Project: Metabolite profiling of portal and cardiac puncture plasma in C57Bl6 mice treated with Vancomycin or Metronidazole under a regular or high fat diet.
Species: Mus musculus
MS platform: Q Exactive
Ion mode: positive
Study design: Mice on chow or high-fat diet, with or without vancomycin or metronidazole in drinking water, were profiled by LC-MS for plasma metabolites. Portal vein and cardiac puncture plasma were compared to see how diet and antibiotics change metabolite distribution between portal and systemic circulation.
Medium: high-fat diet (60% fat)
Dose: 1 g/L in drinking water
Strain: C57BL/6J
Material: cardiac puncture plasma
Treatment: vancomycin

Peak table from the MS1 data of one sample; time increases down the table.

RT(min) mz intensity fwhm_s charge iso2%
1.94 198.052 1.3e6 3 - -
1.94 370.059 9.8e5 2 - -
1.94 173.116 6.1e5 10 - -
1.94 279.091 5.2e5 2 - -
1.94 326.303 4.9e5 2 - -
1.94 154.085 4.1e5 3 - -
1.94 302.230 3.9e5 3 - -
1.94 183.077 3.8e5 2 - -
1.94 216.194 3.6e5 3 - -
1.94 190.143 2.6e5 3 - -
1.94 346.145 2.4e5 3 - -
1.94 216.071 2.2e5 1 - -
1.94 107.070 1.8e5 6 - -
1.94 324.287 1.8e5 2 - -
1.94 246.058 1.8e6 2 - -
1.94 258.058 1.6e6 3 1 -
1.94 71.085 7.3e5 3 - -
1.94 232.042 5.7e5 2 - -
1.94 288.215 3.6e5 3 - -
1.94 230.173 2.9e5 2 - -
1.94 242.173 2.6e5 3 - -
1.94 287.084 2.2e5 1 - -
1.94 198.148 2.2e5 2 - -
1.94 179.142 1.9e5 2 - -
1.94 273.068 1.9e5 1 - -
1.94 354.233 1.7e5 2 - -
1.95 347.219 1.6e6 3 1 -
1.95 242.210 6.2e5 3 - -
1.95 84.080 5.6e5 3 - -
1.95 167.106 5.3e5 11 - -
1.95 304.297 4.6e5 5 - -
1.95 140.999 4.4e5 5 - -
1.95 279.230 1.8e5 2 - -
1.95 287.194 4.3e5 3 - -
1.95 131.533 2.7e5 3 - -
1.95 247.053 2.0e5 3 - -
1.95 186.148 1.9e5 3 - -
1.96 728.163 1.9e5 2 - -
1.96 207.158 2.3e6 5 1 -
1.96 274.199 2.9e5 4 - -
1.96 89.059 2.1e5 13 - -
1.96 684.118 1.9e5 3 - -
1.97 158.026 1.4e6 5 - -
1.97 83.060 9.5e5 4 - -
1.97 683.127 4.5e5 4 - -
1.97 87.080 3.3e5 4 - -
1.97 130.049 2.1e5 5 - -
1.97 682.121 6.2e5 3 - -
1.97 140.106 3.7e5 9 - -
1.97 224.184 3.5e5 4 - -
1.97 262.178 3.3e5 5 - -
1.97 131.106 3.3e5 4 - -
1.97 332.328 3.0e5 5 1 -
1.97 170.116 2.4e5 3 - -
1.97 133.085 2.0e5 10 - -
1.98 73.064 2.1e5 4 - -
1.98 244.062 1.1e6 5 1 -
1.98 232.068 6.2e5 6 - -
1.98 299.146 4.4e5 7 1 -
1.98 105.090 3.2e5 4 - -
1.98 250.054 2.8e5 5 - -
1.99 274.076 1.8e6 9 1 -
1.99 286.210 6.4e5 5 1 -
1.99 300.199 6.4e5 17 - -
1.99 79.021 4.4e5 25 - -
1.99 269.184 4.1e5 6 - -
1.99 283.173 3.5e5 10 - -
1.99 189.063 2.6e5 5 - -
1.99 261.088 2.0e5 4 - -
1.99 131.117 1.9e5 3 - -
1.99 219.021 1.8e5 4 - -
1.99 182.018 3.3e5 4 - -
1.99 206.065 3.1e5 5 - -
1.99 165.075 2.8e5 4 - -
1.99 463.853 2.1e5 3 - -
1.99 113.034 1.9e5 5 - -
1.99 145.060 3.7e5 4 - -
1.99 344.225 3.1e5 14 - -
2.00 174.050 5.6e5 11 - -
2.00 448.048 5.2e5 9 - -
2.00 334.073 3.2e5 6 - -
2.00 461.855 2.1e5 4 - -
2.01 338.047 1.3e6 8 - -
2.01 179.039 3.8e5 8 - -
2.01 444.054 7.5e5 9 - -
2.01 709.066 6.3e5 10 - -
2.01 442.057 3.1e5 9 - -
2.01 287.042 3.1e5 8 - -
2.02 713.060 1.3e6 9 - -
2.02 446.051 8.4e5 9 - -
2.02 497.057 5.0e5 8 - -
2.02 285.045 4.6e5 7 - -
2.02 501.051 4.6e5 8 - -
2.02 393.047 3.2e5 9 - -
2.02 223.987 3.0e5 20 - -
2.02 719.052 2.7e5 8 - -
2.02 503.048 2.3e5 6 - -
2.02 711.063 1.1e6 9 1 -
2.02 340.045 1.0e6 10 - -
2.02 499.054 6.1e5 9 - -
2.02 342.042 4.4e5 9 - -
2.02 177.042 4.1e5 9 - -
2.02 391.050 3.4e5 9 - -
2.02 450.045 2.1e5 8 - -
2.02 395.044 1.9e5 7 - -
2.03 74.096 2.6e6 9 1 -
2.03 715.057 1.1e6 8 - -
2.03 336.050 6.9e5 10 - -
2.03 283.048 2.8e5 8 - -
2.03 276.128 2.4e5 8 - -
2.03 717.054 6.6e5 8 - -
2.04 102.127 5.0e5 8 - -
2.04 256.174 5.1e5 19 - -
2.05 232.153 1.2e6 7 - -
2.05 460.266 5.0e5 10 1 -
2.05 130.060 4.6e5 19 - -
2.05 85.039 2.2e5 15 - -
2.05 369.349 1.4e6 13 1 -
2.05 86.096 2.7e5 4 - -
2.07 212.148 2.3e5 24 - -
2.16 250.986 3.2e5 16 - -
2.16 206.080 2.1e5 6 - -
2.20 624.442 4.0e5 6 1 -
2.22 269.173 2.8e5 11 1 -
2.24 206.101 2.7e5 15 - -
2.24 271.152 1.5e6 6 - -
2.24 333.188 3.4e5 6 1 -
2.24 189.075 2.3e5 8 - -
2.24 305.193 2.1e5 9 - -
2.24 306.188 1.9e5 9 - -
2.24 171.064 1.8e5 21 - -
2.26 289.162 3.8e5 8 - -
2.26 272.155 2.4e5 6 - -
2.26 253.141 2.6e5 9 1 -
2.28 371.121 3.5e5 5 - -
2.28 313.160 1.3e6 4 1 -
2.28 336.235 9.5e5 5 1 -
2.29 372.124 9.4e5 7 1 -
2.29 253.118 4.1e5 5 - -
2.30 181.085 2.5e5 5 - -
2.30 121.064 2.3e5 6 - -
2.30 185.080 2.6e6 6 1 -
2.30 203.090 2.2e6 5 1 -
2.30 220.116 1.7e6 6 1 -
2.30 248.147 1.2e6 6 - -
2.30 380.334 3.5e5 2 1 -
2.30 149.059 3.5e5 6 - -
2.30 226.106 2.5e5 5 - -
2.30 163.074 2.3e5 3 - -
2.30 322.220 2.2e5 2 - -
2.31 333.142 2.8e6 6 1 3
2.31 151.074 2.6e6 3 1 -
2.31 123.080 2.4e6 4 1 -
2.31 241.142 2.3e6 3 1 -
2.31 173.080 1.7e6 2 1 -
2.31 315.131 1.3e6 3 1 -
2.31 277.162 1.2e6 2 1 -
2.31 155.069 1.1e6 2 1 -
2.31 141.090 1.1e6 7 - -
2.31 137.059 1.0e6 2 1 -
2.31 234.132 9.8e5 3 1 -
2.31 159.064 7.7e5 2 1 -
2.31 299.144 3.8e5 2 - -
2.31 141.054 3.8e5 2 - -
2.31 489.206 3.2e5 2 1 -
2.31 205.106 3.0e5 4 - -
2.31 113.059 2.8e5 4 - -
2.31 373.137 2.6e5 2 1 -
2.31 391.147 2.2e5 2 - -
2.31 243.121 2.5e6 3 1 -
2.31 144.981 1.1e6 1 - -
2.31 256.225 9.1e5 2 1 -
2.31 225.111 7.7e5 3 1 -
2.31 146.979 7.3e5 1 - -
2.31 172.169 3.5e5 2 - -
2.31 250.176 3.3e5 2 - -
2.31 278.158 2.6e5 3 - -
2.31 127.075 2.2e5 3 - -
2.31 105.069 2.0e5 3 - -
2.31 344.093 1.8e5 2 - -
2.32 211.168 1.9e6 2 1 -
2.32 193.158 1.4e6 2 1 -
2.32 173.116 1.3e6 3 1 -
2.32 95.085 4.9e5 3 - -
2.32 258.204 3.4e5 2 - -
2.32 109.101 3.1e5 2 - -
2.32 190.143 2.8e5 2 - -
2.32 81.069 2.7e5 3 - -
2.32 328.318 2.5e5 2 - -
2.32 154.085 2.1e5 3 - -
2.32 335.219 2.0e5 3 - -
2.32 254.210 2.0e5 2 - -
2.32 611.244 1.8e5 2 - -
2.32 386.225 1.7e5 3 - -
2.32 273.251 1.0e6 2 1 -
2.32 155.106 9.5e5 3 1 -
2.32 175.147 6.3e5 2 - -
2.32 261.131 5.1e5 3 1 -
2.32 166.085 5.1e5 2 - -
2.32 179.142 4.7e5 2 - -
2.32 211.132 4.4e5 3 1 -
2.32 137.095 4.2e5 4 - -
2.32 645.286 3.8e5 2 1 -
2.32 300.287 3.8e5 2 1 -
2.32 105.090 3.8e5 3 - -
2.32 326.303 3.4e5 2 - -
2.32 303.178 3.3e5 3 - -
2.32 540.231 3.0e5 3 1 -
2.32 272.073 2.1e5 2 - -
2.32 152.070 1.9e5 12 - -
2.32 496.204 1.8e5 2 - -
2.32 272.220 1.8e5 2 - -
2.32 263.147 2.8e6 3 1 -
2.32 197.153 5.1e5 2 - -
2.32 87.080 5.0e5 3 - -
2.32 377.168 3.7e5 3 1 -
2.32 73.064 3.1e5 3 - -
2.32 161.131 2.5e5 2 - -
2.32 246.168 2.3e5 2 - -
2.32 115.075 2.2e5 3 - -
2.32 613.260 1.9e5 2 - -
2.32 253.103 1.9e5 4 - -
2.32 353.229 1.8e5 3 - -
2.33 246.058 1.2e6 2 1 -
2.33 285.129 1.1e6 3 - -
2.33 153.090 1.1e6 3 1 -
2.33 224.184 7.5e5 3 1 -
2.33 438.376 4.6e5 3 1 -
2.33 346.145 3.7e5 2 - -
2.33 559.170 3.2e5 2 1 -
2.33 345.142 2.4e5 3 - -
2.33 466.407 2.1e5 2 - -
2.33 615.427 2.6e6 4 1 9
2.33 195.101 1.6e6 5 1 -
2.33 177.090 1.2e6 6 1 -
2.33 200.163 8.2e5 2 1 -
2.33 131.106 5.0e5 3 - -
2.33 452.391 4.1e5 2 1 -
2.33 217.161 3.7e5 4 - -
2.33 191.127 3.0e5 4 - -
2.33 287.084 1.8e5 2 - -
2.33 224.090 1.8e5 4 - -
2.34 232.068 1.1e6 4 - -
2.34 276.178 9.1e5 6 1 -
2.34 279.091 8.8e5 2 1 -
2.34 308.204 8.4e5 5 1 -
2.34 230.174 6.1e5 2 1 -
2.34 212.163 5.4e5 3 1 -
2.34 145.060 3.8e5 3 - -
2.34 424.360 3.6e5 5 1 -
2.34 182.019 3.3e5 3 - -
2.34 209.116 2.8e5 10 - -
2.34 114.028 2.1e5 2 - -
2.34 149.095 2.0e5 8 - -
2.35 189.063 4.5e5 3 - -
2.35 159.101 2.6e5 4 - -
2.35 253.052 1.0e6 3 1 -
2.35 249.031 9.6e5 3 1 -
2.35 370.059 9.4e5 2 - -
2.35 157.043 6.6e5 4 1 -
2.35 139.075 6.1e5 3 - -
2.36 276.128 3.1e5 5 - -
2.36 186.148 3.9e5 6 1 -
2.37 342.064 1.8e6 4 1 4
2.37 191.106 3.8e5 3 - -
2.37 370.352 2.5e5 23 - -
2.37 325.037 2.4e5 4 - -
2.37 216.158 5.6e5 6 - -
2.37 149.026 3.9e5 7 - -
2.38 198.148 4.4e5 4 - -
2.38 171.050 3.1e5 8 - -
2.38 242.173 3.0e5 6 - -
2.38 169.133 2.3e5 3 - -
2.39 174.050 1.1e6 9 - -
2.39 242.210 7.0e5 6 1 -
2.39 361.137 1.3e6 12 1 -
2.39 203.076 1.1e6 7 - -
2.39 74.096 8.6e5 43 1 -
2.39 128.045 7.1e5 7 - -
2.39 102.091 3.7e5 4 - -
2.39 212.091 3.5e5 6 1 -
2.39 302.230 3.2e5 6 1 -
2.39 252.158 2.0e5 9 - -
2.40 394.219 2.7e6 5 1 4
2.41 217.055 1.2e6 10 1 -
2.41 171.148 7.7e5 118 - -
2.42 172.132 1.8e6 5 1 -
2.43 288.215 4.8e5 6 1 -
2.43 184.132 3.3e5 8 - -
2.44 223.987 3.6e5 59 - -
2.44 202.143 3.3e5 17 - -
2.44 219.021 2.4e5 5 - -
2.45 137.070 2.2e5 6 - -
2.46 272.184 3.1e5 13 - -
2.47 86.096 4.1e5 23 - -
2.47 682.121 2.1e5 7 - -
2.48 173.164 2.5e5 5 - -
2.48 683.127 2.0e5 6 - -
2.49 250.986 3.4e5 55 - -
2.49 269.184 3.2e5 22 - -
2.51 132.101 2.3e6 17 1 -
2.51 216.194 1.3e6 7 1 -
2.51 274.199 4.6e5 8 - -
2.51 332.252 4.6e5 18 1 -
2.51 144.981 2.9e5 1 - -
2.51 146.979 1.7e5 1 - -
2.51 260.053 2.8e5 7 1 -
2.52 156.101 9.9e5 18 1 -
2.52 188.127 3.8e5 12 - -
2.53 144.981 3.5e5 1 - -
2.53 146.979 1.8e5 1 - -
2.54 170.117 7.9e5 11 - -
2.55 259.061 7.0e5 8 - -
2.55 128.106 2.7e5 27 - -
2.56 251.183 9.0e5 13 - -
2.56 157.035 2.3e5 13 - -
2.57 114.029 4.4e5 13 - -
2.57 463.853 2.6e5 12 - -
2.57 461.855 2.4e5 12 - -
2.57 363.214 6.1e5 9 1 -
2.57 372.125 3.2e5 14 1 -
2.58 171.075 4.1e5 15 1 -
2.59 177.090 6.8e5 8 - -
2.59 235.168 2.2e5 15 - -
2.60 349.234 5.2e5 11 - -
2.61 165.075 5.9e5 17 - -
2.62 299.146 8.9e5 17 1 -
2.62 247.053 8.1e5 10 - -
2.62 135.080 7.9e5 17 - -
2.62 334.073 2.7e5 7 1 -
2.63 288.079 2.0e5 10 1 -
2.64 151.005 8.7e5 19 - -
2.64 223.025 7.0e5 19 1 -
2.64 295.046 2.2e5 18 - -
2.65 193.142 1.0e6 15 - -
2.66 117.090 2.1e5 14 - -
2.70 200.127 3.9e5 14 - -
2.71 228.158 1.8e5 14 - -
2.72 784.658 2.1e5 12 - -
2.73 135.101 3.5e5 82 - -
2.73 260.076 2.7e5 16 - -
2.75 219.075 2.3e5 17 - -
2.75 194.080 2.3e5 12 - -
2.76 174.050 1.6e6 3 - -
2.77 234.086 1.0e6 17 - -
2.77 174.111 6.9e5 14 - -
2.77 273.096 3.7e5 16 - -
2.78 186.111 2.8e5 15 - -
2.78 259.187 2.8e5 11 - -
2.81 174.050 2.7e6 3 - -
2.81 199.143 2.0e5 8 - -
2.82 74.060 4.6e5 11 - -
2.82 205.096 1.7e5 14 - -
2.82 248.109 5.0e5 14 - -
2.82 263.104 3.8e5 15 1 -
2.82 144.981 3.1e5 1 - -
2.83 218.059 2.5e5 18 - -
2.83 233.090 3.8e5 13 - -
2.83 161.080 2.7e5 16 - -
2.86 249.081 5.1e5 18 - -
2.86 243.096 4.2e5 19 - -
2.86 232.117 2.5e5 28 - -
2.86 201.101 2.3e5 12 - -
2.86 292.163 2.2e5 12 - -
2.86 229.096 2.1e5 13 - -
2.86 294.138 6.5e5 17 - -
2.86 237.168 3.2e5 18 - -
2.87 128.053 2.4e5 20 - -
2.89 172.096 2.5e5 14 1 -
2.90 175.053 1.8e5 17 - -
2.90 717.054 2.6e5 55 - -
2.91 160.096 4.3e5 15 - -
2.91 165.111 3.0e5 16 - -
2.91 700.566 2.7e5 15 - -
2.91 713.060 5.6e5 55 - -
2.91 158.080 5.2e5 12 1 -
2.91 715.057 4.4e5 55 - -
2.91 181.052 4.2e5 18 - -
2.93 137.070 3.1e5 11 - -
2.93 499.054 2.2e5 56 - -
2.93 501.051 1.8e5 56 - -
2.95 144.981 2.5e5 1 - -
2.96 267.095 2.4e5 18 - -
2.98 337.173 2.5e5 19 - -
2.98 497.057 1.8e5 55 - -
2.98 156.065 1.9e5 16 - -
2.99 117.054 4.2e5 21 - -
3.01 340.045 4.2e5 56 - -
3.01 179.127 3.8e5 19 - -
3.02 133.049 4.1e5 21 - -
3.02 81.033 2.2e5 19 - -
3.02 369.185 2.2e5 22 - -
3.02 99.043 2.5e5 22 - -
3.03 74.096 6.6e5 3 - -
3.03 115.038 2.3e5 21 - -
3.04 91.021 2.0e5 11 - -
3.05 446.051 3.4e5 55 - -
3.05 709.066 2.5e5 55 - -
3.05 179.039 1.8e5 53 - -
3.07 114.037 7.1e5 21 - -
